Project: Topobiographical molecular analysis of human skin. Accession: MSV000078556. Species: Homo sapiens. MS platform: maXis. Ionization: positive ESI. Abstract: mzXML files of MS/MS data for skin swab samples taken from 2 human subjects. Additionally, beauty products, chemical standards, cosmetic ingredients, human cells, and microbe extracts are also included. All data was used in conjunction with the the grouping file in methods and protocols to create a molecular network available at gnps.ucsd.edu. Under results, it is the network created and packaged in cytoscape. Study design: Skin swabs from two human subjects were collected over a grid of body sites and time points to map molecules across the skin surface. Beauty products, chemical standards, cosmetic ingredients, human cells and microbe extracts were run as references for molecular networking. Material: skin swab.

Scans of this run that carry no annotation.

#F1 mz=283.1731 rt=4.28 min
107.049(100), 108.052(8), 121.100(5), 133.066(5), 147.080(7), 189.127(20), 190.134(4), 255.151(3), 281.147(3), 283.170(17)

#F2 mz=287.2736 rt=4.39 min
115.074(3), 137.101(4), 145.106(4), 226.216(100), 227.220(19), 240.241(4), 268.218(4), 270.243(18), 271.244(4), 285.279(9)

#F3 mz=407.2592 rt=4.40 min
101.053(28), 121.041(79), 134.101(32), 139.050(100), 185.145(33), 193.123(35), 238.107(30), 369.227(67), 387.240(32), 389.246(69)

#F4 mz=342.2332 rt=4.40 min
105.035(18), 125.094(15), 163.077(16), 228.122(22), 249.183(24), 312.048(17), 313.070(100), 314.077(22), 324.217(56), 328.096(21)

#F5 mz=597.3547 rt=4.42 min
97.100(7), 136.123(7), 163.060(19), 219.206(10), 255.232(100), 256.234(26), 456.162(7), 595.318(12), 595.360(8), 597.348(13)

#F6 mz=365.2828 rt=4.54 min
126.054(9), 240.232(6), 262.212(12), 263.216(5), 307.273(19), 308.274(11), 346.685(4), 348.258(5), 349.260(6), 365.278(100)

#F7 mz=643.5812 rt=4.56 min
109.103(10), 183.173(17), 199.117(10), 240.231(82), 241.233(12), 301.284(21), 343.295(100), 344.300(17), 355.266(10), 365.272(21)

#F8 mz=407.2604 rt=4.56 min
95.064(29), 97.062(39), 121.038(100), 122.044(72), 135.081(53), 139.050(61), 240.231(41), 347.155(34), 389.228(36), 405.264(37)

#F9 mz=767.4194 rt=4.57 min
117.073(10), 126.052(10), 157.108(10), 240.232(34), 241.235(15), 263.230(19), 307.275(17), 343.300(20), 365.275(100), 366.282(27)

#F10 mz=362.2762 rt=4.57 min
105.035(28), 109.104(22), 163.073(70), 186.019(22), 240.230(100), 243.164(22), 250.092(37), 292.214(22), 307.269(30), 352.734(20)

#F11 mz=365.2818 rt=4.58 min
126.049(10), 149.025(5), 156.078(8), 262.217(12), 289.187(5), 307.276(15), 349.209(6), 363.209(5), 363.251(9), 365.277(100)

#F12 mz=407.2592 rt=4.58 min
136.058(7), 139.048(25), 143.085(7), 185.108(12), 251.202(6), 369.214(6), 389.228(6), 405.172(6), 405.259(10), 407.253(100)

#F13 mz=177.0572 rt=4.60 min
102.046(4), 121.027(10), 131.970(4), 132.007(4), 147.045(5), 149.024(100), 150.027(16), 167.033(3), 170.131(3), 177.057(6)

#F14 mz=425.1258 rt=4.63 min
107.086(32), 146.097(32), 176.153(35), 195.047(32), 209.022(34), 295.209(35), 393.259(42), 395.073(61), 410.097(100), 423.247(45)

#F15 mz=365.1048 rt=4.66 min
99.000(64), 124.060(61), 150.135(61), 166.156(64), 319.165(100), 325.174(64), 339.141(67), 349.270(67), 350.079(94), 351.078(81)

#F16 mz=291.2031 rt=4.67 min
129.065(8), 137.094(10), 143.104(9), 235.207(10), 255.177(11), 273.187(100), 274.189(27), 275.194(17), 289.292(12), 291.206(13)

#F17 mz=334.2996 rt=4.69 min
120.064(24), 138.918(10), 149.060(32), 202.107(11), 280.263(41), 281.267(38), 298.274(34), 316.285(100), 317.287(14), 318.288(12)

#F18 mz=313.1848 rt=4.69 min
109.101(4), 136.071(6), 197.190(8), 214.213(8), 250.253(19), 262.251(3), 263.234(7), 280.263(100), 298.275(8), 313.181(15)

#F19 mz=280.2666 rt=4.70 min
93.056(5), 95.084(4), 107.073(6), 136.081(4), 137.133(4), 146.098(7), 171.069(5), 260.120(6), 278.248(12), 280.263(100)

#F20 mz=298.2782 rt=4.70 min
106.063(15), 133.085(10), 137.129(10), 250.248(16), 257.246(24), 263.166(10), 275.254(30), 276.254(14), 280.265(100), 281.265(47)

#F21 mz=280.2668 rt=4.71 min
109.099(4), 149.097(4), 219.077(4), 247.136(7), 250.252(6), 262.247(6), 263.288(4), 278.180(4), 278.250(13), 280.263(100)

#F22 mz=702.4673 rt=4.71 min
214.205(10), 280.265(33), 298.272(12), 299.278(12), 316.285(100), 317.291(14), 409.153(11), 639.508(12), 698.392(10), 702.458(9)

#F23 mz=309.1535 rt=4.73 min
133.063(78), 137.059(81), 162.066(80), 163.074(73), 178.077(100), 189.088(82), 235.076(71), 249.125(69), 255.100(77), 277.121(100)

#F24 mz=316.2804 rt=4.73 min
95.088(10), 151.153(10), 197.182(13), 245.222(12), 250.256(17), 263.234(13), 280.264(100), 281.269(38), 298.273(14), 308.165(11)

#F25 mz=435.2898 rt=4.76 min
99.086(28), 139.047(31), 157.098(28), 183.033(29), 209.115(41), 331.174(29), 346.067(29), 382.243(42), 433.146(64), 433.257(100)

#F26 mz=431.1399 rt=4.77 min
277.161(66), 287.057(94), 288.051(72), 329.072(58), 330.076(54), 341.066(64), 345.064(54), 401.087(100), 411.275(70), 416.096(56)

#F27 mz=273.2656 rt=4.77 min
97.054(7), 170.183(5), 224.239(22), 225.241(5), 226.948(5), 236.237(12), 250.124(6), 254.248(100), 255.252(22), 273.264(11)

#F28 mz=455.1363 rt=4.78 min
168.081(4), 180.997(4), 355.151(4), 400.161(4), 425.076(6), 426.095(4), 440.108(10), 441.108(5), 453.114(11), 455.132(100)

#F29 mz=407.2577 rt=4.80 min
121.039(11), 349.107(6), 364.310(6), 366.236(6), 367.106(7), 389.245(25), 390.247(12), 405.213(6), 405.243(8), 407.254(100)

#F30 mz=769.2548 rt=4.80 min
335.221(100), 336.225(21), 337.104(42), 338.113(12), 341.204(9), 397.097(12), 425.081(9), 455.134(41), 456.143(9), 466.672(9)

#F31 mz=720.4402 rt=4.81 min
288.289(100), 289.291(24), 385.089(8), 403.100(25), 403.928(8), 404.106(10), 431.130(8), 433.147(64), 434.155(29), 455.127(10)

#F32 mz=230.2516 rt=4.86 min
115.072(28), 121.958(27), 123.118(28), 127.074(24), 133.955(24), 167.952(28), 187.122(25), 213.243(26), 215.105(25), 228.269(100)

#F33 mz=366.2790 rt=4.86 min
95.060(12), 110.072(54), 138.067(8), 156.078(33), 166.079(8), 221.219(9), 320.265(17), 348.244(10), 348.276(11), 366.275(100)

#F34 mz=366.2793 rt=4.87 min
91.056(7), 110.070(42), 153.095(6), 156.074(35), 158.085(7), 285.148(7), 320.269(10), 348.260(8), 349.263(9), 366.275(100)

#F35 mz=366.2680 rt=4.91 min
130.050(7), 135.119(5), 204.179(6), 212.131(10), 213.130(5), 224.127(8), 229.195(5), 280.192(5), 348.253(100), 349.257(30)

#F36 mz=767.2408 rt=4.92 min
136.046(8), 224.111(9), 309.199(8), 337.288(9), 365.062(47), 369.126(8), 395.108(100), 395.223(16), 396.114(36), 460.772(9)

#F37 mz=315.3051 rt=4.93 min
106.054(8), 149.061(7), 253.205(6), 254.247(100), 255.249(13), 263.237(5), 297.241(5), 297.298(7), 298.273(13), 299.274(13)

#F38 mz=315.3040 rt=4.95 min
123.121(6), 129.070(6), 149.059(16), 254.140(6), 254.248(100), 255.252(17), 256.251(10), 263.240(6), 298.275(38), 299.278(8)

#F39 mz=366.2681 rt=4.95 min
125.100(7), 135.118(5), 147.122(6), 210.119(6), 212.122(9), 222.110(5), 229.106(6), 348.252(100), 349.257(19), 350.267(6)

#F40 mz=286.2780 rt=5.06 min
123.010(8), 135.115(13), 153.092(15), 238.255(19), 243.229(9), 248.182(8), 250.253(9), 268.265(100), 269.266(10), 270.270(15)

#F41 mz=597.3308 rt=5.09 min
119.086(7), 159.083(7), 194.135(8), 222.943(7), 237.239(8), 336.194(7), 357.231(8), 402.164(7), 595.348(23), 597.325(100)

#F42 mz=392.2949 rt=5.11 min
109.100(9), 110.071(25), 123.042(8), 133.103(8), 149.026(14), 156.078(31), 303.189(9), 374.284(12), 390.131(8), 392.291(100)

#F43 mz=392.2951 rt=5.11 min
110.071(29), 156.076(24), 169.023(8), 198.136(9), 228.124(9), 328.225(9), 338.066(9), 346.286(13), 357.216(9), 392.293(100)

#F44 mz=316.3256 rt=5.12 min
106.087(7), 149.061(16), 228.066(7), 269.272(7), 275.103(7), 282.281(8), 300.288(22), 301.292(8), 314.327(11), 316.321(100)

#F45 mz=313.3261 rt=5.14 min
105.037(72), 135.122(38), 149.060(68), 155.109(39), 214.150(45), 224.073(62), 225.044(39), 268.261(100), 269.264(55), 311.221(54)

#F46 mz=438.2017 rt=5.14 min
201.108(8), 223.130(7), 308.151(6), 313.166(7), 326.157(7), 368.160(6), 390.155(6), 413.798(7), 435.288(11), 438.196(100)

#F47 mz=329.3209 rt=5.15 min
106.046(5), 149.060(6), 206.067(4), 224.138(5), 233.038(4), 237.031(4), 268.264(100), 269.266(16), 286.277(9), 329.317(34)

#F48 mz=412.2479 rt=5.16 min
107.086(3), 119.086(100), 120.089(2), 135.080(12), 281.138(6), 412.244(2)

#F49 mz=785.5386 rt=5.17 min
268.263(100), 269.268(15), 371.328(94), 372.330(31), 373.332(5), 437.195(3)

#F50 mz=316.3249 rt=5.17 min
105.033(8), 106.050(14), 109.100(6), 149.058(8), 254.244(6), 269.269(8), 271.107(5), 279.234(8), 314.326(10), 316.321(100)

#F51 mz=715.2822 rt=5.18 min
117.029(25), 137.061(30), 145.028(32), 177.055(100), 178.057(15), 247.062(14), 327.158(30), 353.098(17), 413.203(14), 437.192(14)

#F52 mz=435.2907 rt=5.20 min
107.084(9), 119.087(9), 121.036(13), 135.080(11), 174.099(8), 226.002(7), 415.202(8), 416.197(6), 417.270(23), 435.284(100)

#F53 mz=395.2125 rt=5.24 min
123.042(14), 129.051(7), 177.091(100), 181.034(7), 201.113(9), 273.167(25), 377.187(8), 393.226(8), 393.277(17), 393.312(11)

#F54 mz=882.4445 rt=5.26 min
155.069(100), 173.080(33), 217.106(47), 261.136(35), 284.041(31), 389.185(27), 480.473(27), 865.407(48), 866.408(66), 867.404(28)

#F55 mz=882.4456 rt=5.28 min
155.072(67), 163.108(38), 249.150(36), 273.071(51), 284.192(33), 303.007(38), 382.068(35), 515.951(41), 534.743(42), 865.412(100)

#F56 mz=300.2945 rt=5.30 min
149.133(5), 173.163(5), 211.206(7), 252.269(13), 253.274(6), 257.244(16), 264.263(8), 275.259(6), 282.277(100), 283.283(22)

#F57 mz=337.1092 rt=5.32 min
174.033(9), 187.081(9), 221.124(10), 237.187(9), 254.117(11), 265.117(9), 267.169(9), 291.231(13), 335.181(12), 335.219(100)

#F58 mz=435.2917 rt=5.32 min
121.041(100), 122.048(25), 137.124(19), 158.990(20), 279.216(22), 299.195(21), 417.272(61), 418.279(20), 432.151(31), 433.294(29)

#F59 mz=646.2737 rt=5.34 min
105.033(8), 149.060(43), 150.064(5), 315.122(17), 316.126(4), 332.149(4), 337.105(100)

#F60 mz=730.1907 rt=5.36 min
149.060(21), 179.005(12), 197.008(19), 215.022(12), 327.052(17), 337.101(15), 416.064(100), 417.068(22), 434.075(90), 435.079(32)

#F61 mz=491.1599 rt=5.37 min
105.033(6), 106.038(5), 149.059(10), 215.020(6), 267.056(6), 334.096(100), 335.097(15), 371.085(6), 475.105(11), 476.104(6)

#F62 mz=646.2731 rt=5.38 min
105.034(9), 106.034(2), 149.060(49), 150.062(4), 151.062(2), 315.123(24), 316.131(4), 332.152(7), 337.104(100)

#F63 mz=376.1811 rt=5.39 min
105.033(28), 111.072(8), 121.106(8), 145.101(12), 149.060(100), 150.059(34), 201.144(8), 303.690(8), 344.246(9), 374.315(15)

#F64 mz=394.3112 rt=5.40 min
93.067(19), 110.072(100), 149.135(21), 153.087(19), 156.080(62), 207.092(22), 254.250(22), 311.202(20), 312.237(20), 376.291(23)

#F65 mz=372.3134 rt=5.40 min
149.058(21), 268.262(36), 269.267(14), 282.161(12), 311.690(10), 313.240(12), 318.185(9), 321.057(16), 370.261(18), 372.311(100)

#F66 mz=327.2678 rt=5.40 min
155.104(9), 165.126(8), 219.204(9), 226.216(100), 227.222(13), 267.275(14), 268.261(8), 285.276(13), 286.281(11), 291.196(8)

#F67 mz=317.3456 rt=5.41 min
97.097(6), 99.117(6), 105.033(45), 106.033(6), 149.060(100), 150.061(40), 223.098(7), 230.882(6), 298.310(13), 315.231(8)

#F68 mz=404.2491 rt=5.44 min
107.050(12), 118.049(5), 135.080(35), 136.081(8), 173.097(9), 191.107(100), 192.108(19), 201.152(7), 237.150(74), 238.148(17)

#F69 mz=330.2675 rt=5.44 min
105.034(51), 105.072(9), 106.050(12), 107.053(10), 149.059(100), 150.063(22), 213.164(8), 268.255(9), 290.138(9), 305.129(15)

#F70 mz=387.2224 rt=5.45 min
128.064(7), 135.079(27), 147.079(9), 173.095(30), 191.107(100), 192.111(20), 237.147(57), 282.282(19), 283.283(9), 385.234(15)

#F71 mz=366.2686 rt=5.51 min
152.183(16), 164.140(16), 191.039(17), 210.151(19), 225.124(16), 280.196(25), 304.219(17), 341.132(22), 348.254(100), 349.254(36)

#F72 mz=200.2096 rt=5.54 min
112.958(76), 126.962(58), 133.985(58), 135.949(82), 143.999(58), 146.958(100), 151.038(64), 169.109(82), 174.984(61), 197.119(67)

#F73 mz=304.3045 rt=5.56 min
95.051(26), 101.025(25), 111.081(44), 161.131(43), 209.193(21), 212.237(100), 213.156(21), 213.246(21), 233.163(21), 289.184(32)

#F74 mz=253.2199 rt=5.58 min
97.100(29), 121.101(30), 123.118(22), 137.096(21), 151.110(35), 179.144(41), 217.195(100), 218.198(22), 235.206(47), 236.205(31)

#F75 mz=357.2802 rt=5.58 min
129.064(11), 130.050(26), 135.080(13), 147.078(10), 161.095(20), 173.098(9), 191.107(100), 192.109(18), 211.205(12), 357.276(9)

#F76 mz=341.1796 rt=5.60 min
107.048(18), 133.065(19), 134.068(6), 135.080(18), 145.065(13), 161.092(10), 163.076(8), 173.096(17), 191.106(100), 325.144(12)

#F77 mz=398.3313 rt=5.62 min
109.101(9), 132.114(8), 153.095(8), 161.097(8), 209.148(8), 271.147(8), 339.254(20), 363.261(12), 396.282(8), 398.326(100)

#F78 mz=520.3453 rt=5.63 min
104.107(12), 117.089(7), 125.003(9), 125.094(10), 135.085(7), 184.075(27), 185.079(7), 231.148(7), 517.312(7), 520.340(100)

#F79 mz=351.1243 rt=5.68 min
122.068(7), 135.074(8), 137.136(7), 157.108(7), 214.106(10), 304.123(7), 305.217(8), 315.182(7), 341.192(8), 351.121(100)

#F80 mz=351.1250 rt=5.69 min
115.976(81), 117.090(85), 149.012(81), 157.098(81), 211.170(100), 235.131(85), 251.169(96), 293.213(85), 306.183(89), 334.246(93)

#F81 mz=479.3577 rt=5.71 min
123.043(14), 126.070(12), 127.105(13), 183.105(11), 184.123(11), 201.126(17), 296.293(100), 297.296(27), 340.091(12), 360.218(11)

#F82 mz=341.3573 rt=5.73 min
105.034(29), 163.074(94), 254.244(28), 284.158(24), 296.294(100), 297.299(25), 302.164(25), 315.298(24), 325.197(26), 325.288(26)

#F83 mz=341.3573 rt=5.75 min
116.072(7), 133.083(11), 163.076(11), 210.033(7), 240.157(7), 250.178(6), 296.296(24), 297.295(11), 322.145(6), 341.352(100)

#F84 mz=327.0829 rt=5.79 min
152.064(11), 168.061(13), 171.033(8), 239.166(8), 267.277(10), 285.275(28), 289.151(10), 303.283(10), 309.189(8), 327.079(100)

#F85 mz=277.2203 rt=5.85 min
95.088(42), 107.085(34), 121.101(48), 131.083(37), 135.115(49), 149.130(84), 163.147(39), 177.126(36), 181.122(43), 195.135(100)

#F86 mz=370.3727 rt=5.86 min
95.053(5), 106.072(5), 113.964(5), 155.022(5), 188.918(5), 230.176(5), 268.097(5), 268.258(8), 333.280(5), 370.368(100)

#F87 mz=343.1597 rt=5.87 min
105.034(39), 138.087(6), 139.093(5), 163.076(100), 164.078(19), 290.118(4), 340.314(4), 341.216(5), 341.238(15), 341.351(8)

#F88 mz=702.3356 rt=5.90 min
105.034(18), 106.040(3), 163.075(34), 164.079(7), 343.155(13), 344.159(4), 360.186(2), 365.136(100), 366.127(2), 631.729(2)

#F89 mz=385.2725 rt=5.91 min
124.124(7), 138.087(37), 196.095(46), 254.238(13), 270.155(6), 299.188(6), 365.323(7), 383.238(8), 383.285(10), 385.267(100)

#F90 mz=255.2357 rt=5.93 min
109.100(27), 125.096(48), 135.116(31), 137.133(25), 149.133(57), 150.133(24), 153.126(27), 163.147(34), 219.211(100), 237.222(33)

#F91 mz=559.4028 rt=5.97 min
143.107(8), 163.113(5), 243.163(7), 275.119(6), 291.192(100), 292.196(38), 293.200(13), 294.211(11), 335.180(7), 535.990(5)

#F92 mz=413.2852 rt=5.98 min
117.094(27), 121.037(34), 137.131(25), 139.049(39), 158.990(22), 229.911(24), 257.230(22), 385.199(26), 395.268(100), 396.262(50)

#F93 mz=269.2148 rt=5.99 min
121.101(71), 123.116(23), 135.117(69), 149.135(37), 205.195(100), 206.199(21), 215.178(30), 223.204(22), 233.187(35), 251.200(28)

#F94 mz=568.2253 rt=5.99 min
105.034(42), 149.060(100), 150.063(14), 193.085(42), 341.100(40), 342.107(16), 343.110(14), 360.234(10), 514.309(10), 536.694(10)

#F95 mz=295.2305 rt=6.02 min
107.086(19), 121.100(20), 135.115(36), 149.132(21), 161.133(19), 179.143(100), 180.145(35), 237.223(18), 277.218(63), 293.213(19)

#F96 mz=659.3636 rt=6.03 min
105.036(9), 106.035(8), 163.070(14), 283.087(11), 317.210(18), 340.175(10), 365.135(100), 366.138(31), 425.207(10), 462.135(10)

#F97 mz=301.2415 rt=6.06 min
107.084(15), 109.101(17), 121.101(48), 135.117(33), 191.179(100), 192.181(18), 209.190(72), 210.192(22), 283.227(69), 284.227(13)

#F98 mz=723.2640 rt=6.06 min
105.032(5), 365.136(5), 379.141(5), 381.110(100), 382.112(24), 383.108(10), 391.251(4), 544.794(4), 552.796(4), 721.459(6)

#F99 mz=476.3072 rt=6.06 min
135.080(24), 163.075(9), 173.095(8), 191.107(100), 192.109(26), 253.142(11), 309.208(24), 310.207(9), 323.167(14), 474.390(7)

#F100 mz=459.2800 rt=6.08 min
105.034(12), 135.081(20), 163.076(11), 191.107(100), 192.105(11), 253.144(15), 309.205(9), 310.054(10), 323.162(30), 414.082(10)
